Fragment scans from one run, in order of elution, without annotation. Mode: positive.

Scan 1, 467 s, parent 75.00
59.0495 <100.0> | 69.0430 <23.9> | 60.0446 <17.3> | 53.0017 <10.5> | 58.0648 <9.4> | 70.0636 <8.0> | 68.0440 <7.8> | 60.0808 <7.4> | 61.0329 <6.5> | 72.0807 <3.5> | 53.0368 <3.5>

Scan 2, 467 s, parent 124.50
118.0861 <100.0> | 58.0662 <54.0> | 59.0494 <30.3> | 73.0641 <25.6> | 77.0401 <24.9> | 65.0397 <20.9> | 121.0290 <17.4> | 59.0729 <15.5> | 93.0547 <15.2> | 70.0662 <12.0> | 69.0702 <11.9> | 97.0682 <11.2> | 55.0542 <10.9> | 79.0549 <10.2> | 119.0897 <10.2> | 67.0542 <10.0> | 91.0542 <9.1> | 115.0613 <8.6> | 72.0811 <8.4> | 84.0425 <7.7> | 89.0594 <7.7> | 114.0881 <7.5> | 108.0799 <7.2> | 107.0789 <7.2> | 113.0588 <7.0> | 92.0505 <6.7> | 122.0939 <6.5> | 121.0660 <6.4>

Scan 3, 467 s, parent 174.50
162.1102 <100.0> | 149.0230 <82.2> | 157.0945 <54.5> | 135.0440 <48.1> | 158.0956 <39.3> | 163.0390 <29.1> | 69.0682 <28.1> | 130.0755 <25.9> | 133.0622 <25.0> | 170.0957 <24.8> | 84.9585 <24.0> | 133.0947 <23.2> | 81.0688 <23.2> | 156.0963 <22.5> | 151.1091 <22.1> | 77.0379 <21.0> | 153.0846 <20.2> | 135.1033 <19.7> | 73.0641 <19.0> | 103.0371 <18.9> | 70.0644 <18.7> | 171.0828 <18.6> | 117.0623 <18.3> | 163.1188 <18.2> | 119.0442 <17.8> | 143.1169 <17.7> | 59.0499 <17.1> | 160.0930 <16.7>

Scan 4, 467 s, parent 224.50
149.0222 <100.0> | 205.1580 <78.6> | 100.0750 <52.8> | 216.1604 <37.1> | 91.0534 <33.0> | 159.0641 <29.0> | 220.1813 <27.4> | 93.0696 <24.6> | 177.0533 <24.3> | 121.0274 <22.3> | 203.0545 <21.3> | 152.0695 <21.0> | 129.0668 <20.0> | 206.1622 <19.4> | 77.0386 <19.4> | 69.0693 <19.2> | 145.0981 <19.1> | 217.1068 <18.9> | 165.0544 <18.7> | 179.0844 <17.4> | 218.1575 <16.2> | 105.0695 <15.9> | 141.0791 <14.8> | 171.1082 <14.8> | 119.0476 <14.6> | 147.0552 <14.1> | 79.0540 <14.0> | 117.0661 <13.9>

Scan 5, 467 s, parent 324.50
130.0648 <100.0> | 301.1328 <96.1> | 303.1357 <74.8> | 311.1657 <50.2> | 177.1117 <49.1> | 317.1113 <47.0> | 133.0861 <45.8> | 304.1244 <42.6> | 112.8948 <41.4> | 131.0703 <39.5> | 311.2090 <37.3> | 318.1255 <33.9> | 199.1711 <32.6> | 197.9282 <32.5> | 303.0793 <30.0> | 261.1388 <29.6> | 319.0935 <29.4> | 289.1208 <29.2> | 89.0600 <27.4> | 128.0740 <26.9> | 265.1096 <26.8> | 147.0770 <26.4> | 175.1034 <26.2> | 151.0992 <25.9> | 283.1782 <25.6> | 305.0723 <25.2> | 195.1180 <24.9> | 212.1626 <24.8>

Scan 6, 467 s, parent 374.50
355.0693 <100.0> | 371.2275 <69.7> | 266.9996 <55.0> | 149.0232 <54.8> | 133.0864 <35.5> | 371.1014 <31.8> | 347.1253 <31.7> | 356.0692 <31.6> | 365.1586 <26.7> | 195.1212 <26.5> | 86.0591 <23.8> | 372.2324 <22.1> | 87.0425 <21.4> | 89.0585 <20.0> | 177.1066 <19.7> | 281.0532 <18.7> | 356.1960 <16.7> | 366.2342 <16.0> | 351.9274 <15.7> | 372.1068 <15.6> | 362.2471 <15.4> | 361.1495 <14.8> | 351.1566 <13.5> | 268.9884 <13.2> | 261.1580 <13.0> | 339.1123 <12.3> | 369.1096 <12.3> | 357.0661 <12.1>

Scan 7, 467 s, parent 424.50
415.2539 <100.0> | 133.0843 <35.2> | 416.2558 <31.9> | 89.0585 <20.7> | 177.1105 <18.0> | 419.7560 <6.9> | 409.1852 <6.7> | 417.2597 <6.7> | 86.0587 <6.0> | 221.1366 <6.0> | 175.1000 <5.9> | 407.1592 <4.8> | 327.2011 <4.5> | 420.2585 <4.4> | 371.2291 <4.4> | 87.0428 <4.2> | 401.2571 <3.6> | 411.2269 <3.5> | 265.1626 <3.4> | 134.0871 <3.4> | 131.0715 <3.2>

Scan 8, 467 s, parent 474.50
459.2819 <100.0> | 453.2118 <81.5> | 133.0860 <40.6> | 460.2871 <37.4> | 455.2469 <29.3> | 177.1134 <22.2> | 89.0587 <19.4> | 454.2159 <17.9> | 467.1920 <13.0> | 472.2812 <10.8> | 461.2820 <10.1> | 221.1378 <8.5> | 456.2467 <8.4> | 341.0196 <7.2> | 462.2892 <7.2> | 445.1188 <6.7> | 429.0903 <5.7> | 265.1676 <5.4> | 415.2566 <5.4> | 371.2300 <4.6> | 309.1932 <4.5> | 451.2207 <4.2> | 175.0966 <4.0> | 87.0429 <3.5> | 342.0206 <3.3> | 221.0864 <3.3> | 134.0898 <3.1> | 353.2214 <3.1>

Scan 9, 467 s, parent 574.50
560.3090 <100.0> | 559.7831 <58.3> | 551.2081 <51.9> | 561.3148 <51.2> | 571.2737 <44.0> | 557.2623 <36.9> | 558.2501 <34.8> | 565.2781 <33.1> | 564.3300 <30.8> | 543.3021 <28.5> | 570.3622 <28.1> | 569.2303 <28.0> | 552.2170 <26.3> | 567.2189 <20.2> | 550.7718 <20.1> | 562.3180 <19.1> | 550.3186 <18.8> | 553.2285 <18.6> | 572.3474 <18.3> | 557.3185 <18.2> | 561.8011 <17.9> | 560.7871 <17.8> | 566.2849 <17.1> | 569.8065 <16.3> | 571.3586 <16.1> | 559.7101 <16.1> | 133.0845 <15.7> | 569.2831 <15.7>

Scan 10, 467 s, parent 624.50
604.2915 <100.0> | 603.7908 <90.4> | 614.7827 <78.5> | 615.2824 <68.0> | 574.2938 <63.6> | 445.2508 <61.5> | 604.7958 <48.1> | 622.7701 <43.0> | 615.7857 <24.9> | 431.1564 <22.8> | 605.2983 <22.2> | 575.2911 <21.5> | 403.1605 <20.2> | 120.0795 <19.2> | 544.2408 <19.1> | 284.0865 <18.1> | 446.2542 <16.8> | 302.0976 <15.3> | 562.2490 <15.0> | 616.2818 <12.6> | 619.2750 <11.9> | 175.1169 <11.9> | 610.3384 <11.1> | 610.1863 <9.1> | 421.1712 <9.1> | 388.2272 <8.6> | 449.1664 <8.4> | 605.7914 <8.2>

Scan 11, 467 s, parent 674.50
645.3333 <100.0> | 574.2964 <48.6> | 445.2521 <45.7> | 651.2790 <37.0> | 646.3345 <32.0> | 651.7791 <26.3> | 446.1549 <21.2> | 652.2831 <21.0> | 666.3907 <18.3> | 428.1440 <16.4> | 652.7606 <15.8> | 575.2912 <14.9> | 575.2097 <14.8> | 666.8137 <14.7> | 671.2933 <14.7> | 593.2224 <13.4> | 274.1053 <13.2> | 662.2750 <12.9> | 654.2808 <11.8> | 670.2641 <11.7> | 667.3913 <10.9> | 657.2653 <10.9> | 647.3371 <10.6> | 649.3666 <10.6> | 663.3638 <10.5>

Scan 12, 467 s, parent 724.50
707.4150 <100.0> | 705.7927 <96.6> | 701.2974 <84.6> | 685.4320 <71.3> | 706.2923 <65.4> | 708.4113 <57.7> | 706.7881 <47.6> | 710.4042 <43.2> | 717.2882 <40.8> | 714.2785 <40.0> | 709.4323 <38.5> | 713.7739 <35.2> | 716.7803 <31.7> | 721.4219 <31.1> | 715.2831 <29.8> | 722.4260 <27.3> | 686.4268 <27.0> | 711.4203 <24.7> | 714.7767 <23.7> | 703.3127 <23.5> | 697.4344 <23.5> | 719.3925 <22.4> | 700.4416 <21.9> | 718.3183 <19.7> | 707.2988 <17.7> | 702.3056 <16.8> | 712.4475 <15.9> | 712.3932 <15.8>

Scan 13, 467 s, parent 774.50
768.8536 <100.0> | 769.3536 <88.4> | 769.8535 <65.6> | 770.3561 <26.0> | 645.3314 <18.0> | 758.4122 <15.5> | 765.3452 <11.6> | 445.2498 <9.4> | 574.2936 <8.0> | 759.4142 <7.1> | 646.3342 <7.0> | 760.3465 <5.3> | 761.2858 <4.7> | 753.3968 <4.6> | 770.8608 <4.5> | 766.3566 <4.2> | 751.4247 <3.9> | 759.8456 <3.9> | 753.4541 <3.6> | 754.3956 <3.6> | 460.1673 <3.6> | 771.3585 <3.2> | 752.4688 <3.1> | 766.4183 <3.1>

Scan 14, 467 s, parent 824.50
808.5008 <100.0> | 818.4720 <98.9> | 796.4918 <98.4> | 809.5101 <76.2> | 819.4830 <61.4> | 806.8078 <53.1> | 803.2974 <50.3> | 820.4750 <46.2> | 810.4790 <44.1> | 822.3651 <43.0> | 816.4595 <42.6> | 810.3140 <38.9> | 807.3160 <38.8> | 804.2975 <36.0> | 805.3243 <30.3> | 821.2963 <30.2> | 797.5065 <28.6> | 802.3264 <28.4> | 809.8105 <26.2> | 819.3216 <25.4> | 811.4705 <24.9> | 817.7914 <24.5> | 806.4755 <23.4> | 817.4550 <23.1> | 807.8055 <21.5> | 812.4216 <21.1> | 822.4901 <20.8> | 820.8191 <19.8>

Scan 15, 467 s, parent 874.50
864.4643 <100.0> | 860.4818 <95.5> | 838.5072 <92.9> | 854.5114 <61.8> | 861.4930 <56.1> | 852.5301 <48.6> | 868.4818 <42.2> | 866.4718 <42.1> | 855.4997 <40.5> | 862.4940 <38.5> | 839.5099 <37.2> | 851.4637 <33.5> | 856.4946 <31.8> | 865.4874 <25.9> | 675.8161 <24.7> | 863.5125 <21.0> | 676.3220 <18.2> | 861.3583 <17.9> | 860.8916 <17.5> | 851.2874 <16.1> | 870.3871 <15.4> | 694.7994 <15.3> | 858.4682 <15.3> | 853.5433 <15.2> | 872.4386 <15.0> | 695.3036 <14.2> | 768.8444 <13.2> | 857.5185 <13.1>

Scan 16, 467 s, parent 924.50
908.4797 <100.0> | 905.4853 <96.4> | 906.4769 <82.4> | 907.5381 <52.1> | 922.5251 <45.3> | 919.5811 <39.9> | 920.5229 <39.3> | 909.5156 <36.7> | 914.4904 <33.9> | 901.4943 <31.9> | 907.4344 <28.5> | 918.4941 <28.0> | 904.4638 <25.4> | 907.6047 <23.7> | 909.3678 <23.6> | 911.4338 <22.6> | 910.4681 <22.6> | 921.3801 <22.0> | 900.4833 <21.8> | 902.4708 <20.7> | 903.5261 <20.1> | 917.5474 <19.6> | 905.5695 <19.6> | 915.4374 <19.0> | 907.3151 <17.7> | 920.3843 <17.2> | 675.8037 <16.8> | 911.5062 <16.6>

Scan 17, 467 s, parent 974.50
971.5613 <100.0> | 972.5582 <65.0> | 967.5343 <42.0> | 950.5754 <36.4> | 949.5802 <33.5> | 961.5343 <31.2> | 959.5660 <28.5> | 965.5869 <28.4> | 960.5527 <28.3> | 968.5370 <27.5> | 954.1852 <22.2> | 953.8629 <21.6> | 962.5193 <20.8> | 968.1998 <20.0> | 967.1987 <19.4> | 967.8698 <17.7> | 951.5709 <17.0> | 953.5198 <16.1> | 954.5021 <15.3> | 963.5689 <14.5> | 961.1888 <14.4> | 966.5188 <11.9> | 958.4799 <11.3> | 961.8522 <9.5> | 971.3739 <9.5> | 768.8662 <8.8> | 919.5522 <8.7> | 969.1868 <8.6>

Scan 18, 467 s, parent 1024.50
1020.5142 <100.0> | 1021.5195 <54.3> | 1022.5201 <20.1> | 1005.5378 <7.9> | 1003.5550 <7.5> | 1006.5388 <4.3> | 1004.5388 <3.9>

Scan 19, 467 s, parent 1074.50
1058.4546 <100.0> | 1059.4707 <60.6> | 1060.6431 <39.4> | 1072.5957 <28.1> | 1056.6171 <24.4> | 1064.4813 <23.7> | 1070.6106 <21.5> | 1061.6410 <16.6> | 1065.5061 <14.5> | 1054.6091 <13.0> | 869.3299 <11.4> | 1060.4796 <11.4> | 1056.4148 <11.2> | 1046.4412 <11.2> | 1061.4812 <10.9> | 1071.6395 <10.1> | 1071.5834 <9.6> | 1066.6028 <9.6> | 1066.4451 <9.2> | 1050.6471 <9.1> | 1055.4755 <8.7> | 1069.4586 <8.7> | 740.2741 <7.3> | 1064.4086 <7.0> | 1070.3502 <7.0> | 1057.0458 <6.9> | 1056.0247 <6.5> | 741.2741 <6.5>

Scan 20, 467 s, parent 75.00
59.0507 <100.0> | 69.0444 <21.9> | 53.0015 <18.2> | 61.0325 <16.0> | 58.0328 <13.9> | 70.0651 <12.0> | 72.0800 <11.2> | 56.0480 <7.5> | 53.0395 <7.2> | 51.0214 <6.2> | 55.0544 <5.6> | 60.0820 <4.8> | 67.0539 <4.1> | 50.0162 <3.5>

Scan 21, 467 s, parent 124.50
58.0662 <100.0> | 118.0869 <55.1> | 65.0405 <52.7> | 91.0560 <32.5> | 59.0727 <26.3> | 77.0393 <25.6> | 59.0506 <23.1> | 121.0309 <20.6> | 73.0645 <18.9> | 55.0566 <15.6> | 70.0654 <15.2> | 72.0804 <14.0> | 116.0665 <13.0> | 66.0447 <12.2> | 120.0859 <11.5> | 71.0529 <11.0> | 117.0682 <10.7> | 80.0503 <10.3> | 56.0520 <9.9> | 92.0525 <9.5> | 122.0979 <9.1> | 93.0542 <9.0> | 69.0696 <8.7> | 93.0706 <8.5> | 103.0619 <8.4> | 109.0140 <8.0> | 93.0334 <8.0> | 106.0609 <7.9>

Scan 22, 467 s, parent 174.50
149.0227 <100.0> | 162.1152 <64.6> | 135.0448 <60.9> | 170.0987 <44.3> | 135.1079 <41.2> | 157.1015 <40.8> | 77.0373 <39.6> | 91.0533 <39.2> | 137.0938 <36.5> | 161.0997 <33.2> | 84.0807 <31.8> | 139.0743 <30.2> | 143.1157 <27.1> | 55.0541 <26.3> | 133.0681 <25.4> | 128.0548 <24.9> | 167.0844 <22.8> | 107.0478 <22.7> | 162.0730 <21.8> | 158.0974 <21.4> | 81.0694 <21.1> | 163.0728 <20.9> | 83.0477 <20.6> | 147.0558 <20.6> | 125.1021 <20.6> | 120.0797 <20.2> | 93.0636 <19.8> | 67.0534 <19.2>

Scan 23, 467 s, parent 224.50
149.0232 <100.0> | 205.1590 <86.4> | 216.1588 <58.0> | 100.0746 <43.1> | 220.1795 <35.1> | 165.0536 <30.3> | 219.1736 <28.8> | 129.0673 <27.2> | 214.0879 <26.5> | 177.1247 <24.9> | 152.0685 <24.8> | 91.0553 <24.7> | 145.1004 <21.7> | 159.0659 <20.6> | 127.1123 <20.3> | 177.0574 <20.3> | 79.0529 <19.9> | 93.0685 <19.6> | 135.1190 <19.3> | 69.0693 <18.9> | 77.0392 <18.8> | 141.0006 <16.9> | 121.0294 <15.6> | 217.1095 <15.3> | 160.0817 <14.9> | 181.0831 <14.9> | 188.0727 <14.8> | 147.0558 <14.7>

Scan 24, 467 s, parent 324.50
130.0652 <100.0> | 301.1354 <96.3> | 133.0831 <90.6> | 311.2093 <70.9> | 303.1402 <68.9> | 305.1586 <55.3> | 317.1259 <52.2> | 289.1165 <51.0> | 177.1116 <48.5> | 287.1302 <47.0> | 239.1508 <44.0> | 212.1036 <43.5> | 235.1294 <39.8> | 112.8965 <36.2> | 319.1555 <35.4> | 269.0962 <35.0> | 197.9258 <34.6> | 147.0757 <33.6> | 289.2104 <33.5> | 304.1221 <33.1> | 195.1185 <32.1> | 321.1321 <31.1> | 131.0691 <30.9> | 225.1025 <30.7> | 150.0914 <29.1> | 153.0653 <28.4> | 217.0993 <28.1> | 161.0867 <27.9>

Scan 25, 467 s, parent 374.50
355.0687 <100.0> | 149.0247 <67.8> | 371.2261 <40.4> | 371.1031 <39.3> | 356.0742 <39.2> | 266.9991 <36.3> | 133.0884 <29.1> | 365.1581 <24.3> | 89.0599 <22.7> | 357.0763 <21.2> | 372.2150 <18.7> | 362.2514 <18.6> | 177.1114 <17.6> | 73.0458 <17.4> | 372.1021 <17.3> | 87.0454 <16.7> | 352.2524 <15.9> | 199.9240 <15.5> | 86.0604 <15.5> | 369.0944 <15.2> | 268.0034 <15.2> | 358.1790 <14.7> | 341.0852 <14.3> | 239.1508 <14.0> | 347.1241 <13.9> | 250.9682 <13.9> | 335.1432 <13.6> | 268.9989 <13.1>

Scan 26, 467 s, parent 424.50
415.2559 <100.0> | 133.0856 <32.0> | 416.2595 <27.3> | 89.0585 <19.0> | 177.1132 <16.1> | 221.1365 <8.0> | 409.1798 <7.4> | 419.7606 <6.2> | 420.2632 <6.0> | 86.0587 <5.9> | 401.2490 <5.0> | 419.2666 <4.8> | 417.2559 <4.7> | 185.1187 <4.6> | 371.2303 <4.6> | 87.0428 <4.5> | 131.0716 <4.3> | 411.2294 <3.9> | 327.2022 <3.7> | 402.2372 <3.6> | 295.1067 <3.5> | 175.0954 <3.4> | 134.0887 <3.2>

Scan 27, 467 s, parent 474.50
459.2788 <100.0> | 133.0848 <64.6> | 460.2841 <50.0> | 453.2110 <44.3> | 177.1117 <32.5> | 89.0583 <24.9> | 455.2458 <17.6> | 221.1371 <12.7> | 461.2864 <12.1> | 415.2538 <11.3> | 265.1642 <9.7> | 454.2130 <9.7> | 371.2292 <7.7> | 309.1916 <6.8> | 134.0890 <6.1> | 467.1818 <6.1> | 178.1160 <6.1> | 456.2528 <5.9> | 445.1224 <5.7> | 341.0156 <5.6> | 472.2724 <5.6> | 462.2860 <5.4> | 175.0957 <4.8> | 283.1730 <4.8> | 353.2169 <4.6> | 87.0428 <4.4> | 131.0692 <4.3> | 429.0872 <3.6>

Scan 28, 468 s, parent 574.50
560.3256 <100.0> | 571.2695 <61.9> | 559.7807 <60.7> | 551.2085 <37.9> | 570.3577 <37.5> | 543.2990 <35.5> | 569.2626 <35.4> | 561.3174 <33.2> | 562.3083 <33.1> | 557.2548 <31.3> | 565.2816 <30.6> | 550.7704 <29.2> | 560.7922 <28.1> | 564.3361 <24.8> | 572.3394 <24.0> | 555.2515 <22.7> | 558.2494 <22.5> | 559.2718 <22.1> | 567.2204 <21.2> | 569.7969 <18.2> | 553.3150 <18.1> | 568.7960 <17.6> | 553.2205 <17.4> | 557.3123 <16.1> | 550.3216 <15.9> | 558.7603 <14.6> | 556.3361 <14.6> | 552.3102 <14.6>

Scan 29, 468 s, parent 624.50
603.7914 <100.0> | 604.2920 <89.5> | 614.7834 <81.4> | 574.2937 <75.0> | 615.2817 <67.8> | 445.2510 <63.3> | 604.7952 <53.8> | 622.7702 <53.1> | 615.7853 <29.8> | 605.3020 <25.0> | 575.2945 <24.3> | 544.2399 <22.6> | 403.1616 <22.1> | 431.1564 <21.6> | 446.2533 <19.3> | 120.0801 <18.2> | 302.0981 <17.0> | 562.2504 <16.5> | 284.0855 <15.3> | 616.2859 <15.1> | 175.1181 <12.6> | 610.3421 <12.2> | 619.2695 <11.7> | 421.1719 <11.4> | 605.7946 <10.6> | 516.2394 <9.6> | 545.2404 <9.5> | 388.2283 <9.4>

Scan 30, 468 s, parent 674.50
645.3324 <100.0> | 445.2564 <38.7> | 574.2945 <37.5> | 646.3387 <35.0> | 651.2816 <23.3> | 446.1503 <20.7> | 666.3765 <18.9> | 651.7736 <16.9> | 653.3134 <16.1> | 652.8142 <14.7> | 663.3603 <14.6> | 667.4077 <13.4> | 274.1038 <13.2> | 662.2746 <13.2> | 575.2072 <13.1> | 575.2929 <12.9> | 654.2974 <12.7> | 428.1430 <12.6> | 593.2222 <11.8> | 652.2876 <11.4> | 649.3652 <11.3> | 446.2518 <10.8> | 647.3398 <10.8> | 655.2784 <9.8> | 175.1192 <9.4> | 668.3881 <9.3> | 666.8170 <9.3> | 667.3219 <9.1>

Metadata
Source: Homo sapiens
Instrument: TripleTOF 5600+
Material: serum
Clinical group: NASH with hepatocellular carcinoma
Method: SWATH positive mode
Data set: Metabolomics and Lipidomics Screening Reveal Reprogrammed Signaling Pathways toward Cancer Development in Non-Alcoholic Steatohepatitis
